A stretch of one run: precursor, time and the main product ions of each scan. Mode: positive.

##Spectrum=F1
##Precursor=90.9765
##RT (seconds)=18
Product m/z|rel. int.
79.0180|999
88.0230|353
90.9766|267
77.9688|29

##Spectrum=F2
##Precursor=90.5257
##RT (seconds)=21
Product m/z|rel. int.
79.0179|999
88.0231|418

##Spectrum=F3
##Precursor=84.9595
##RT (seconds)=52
Product m/z|rel. int.
84.9596|999
85.0395|134
85.0759|118
85.0283|117
85.0472|58
85.0841|42
85.0646|35

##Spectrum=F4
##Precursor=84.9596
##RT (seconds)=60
Product m/z|rel. int.
84.9596|999
85.0759|135
85.0284|126
85.0396|103
85.0473|53
85.0647|38
85.0841|37

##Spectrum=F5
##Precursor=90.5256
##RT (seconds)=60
Product m/z|rel. int.
79.0179|999
88.0230|515
84.0052|24

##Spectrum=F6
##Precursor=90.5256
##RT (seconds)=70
Product m/z|rel. int.
79.0179|999
88.0230|506

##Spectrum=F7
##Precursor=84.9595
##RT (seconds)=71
Product m/z|rel. int.
84.9596|999
85.0284|160
85.0395|118
85.0758|117
85.0647|93
85.0841|37
85.0476|32

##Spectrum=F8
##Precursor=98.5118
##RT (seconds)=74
Product m/z|rel. int.
87.0039|999
90.9475|130
96.0090|90
77.9987|84

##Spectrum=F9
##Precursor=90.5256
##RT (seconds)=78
Product m/z|rel. int.
79.0179|999
88.0231|436

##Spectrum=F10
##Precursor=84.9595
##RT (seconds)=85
Product m/z|rel. int.
84.9596|999
85.0283|152
85.0758|141
85.0395|112
85.0647|53
85.0476|38
85.0840|32

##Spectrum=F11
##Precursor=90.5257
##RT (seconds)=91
Product m/z|rel. int.
79.0179|999
88.0229|387

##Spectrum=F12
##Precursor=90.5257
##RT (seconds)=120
Product m/z|rel. int.
79.0179|999
88.0229|537

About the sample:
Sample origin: Homo sapiens
Mass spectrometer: Q Exactive
Study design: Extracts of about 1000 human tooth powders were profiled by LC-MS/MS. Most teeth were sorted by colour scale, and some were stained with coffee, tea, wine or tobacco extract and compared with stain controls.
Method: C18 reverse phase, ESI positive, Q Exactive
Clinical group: no disease reported
Material: tooth powder
Extract: methanol-water (1:1)
Title: phase2 1000 teeth
Tags: Teeth, Stains
Accession: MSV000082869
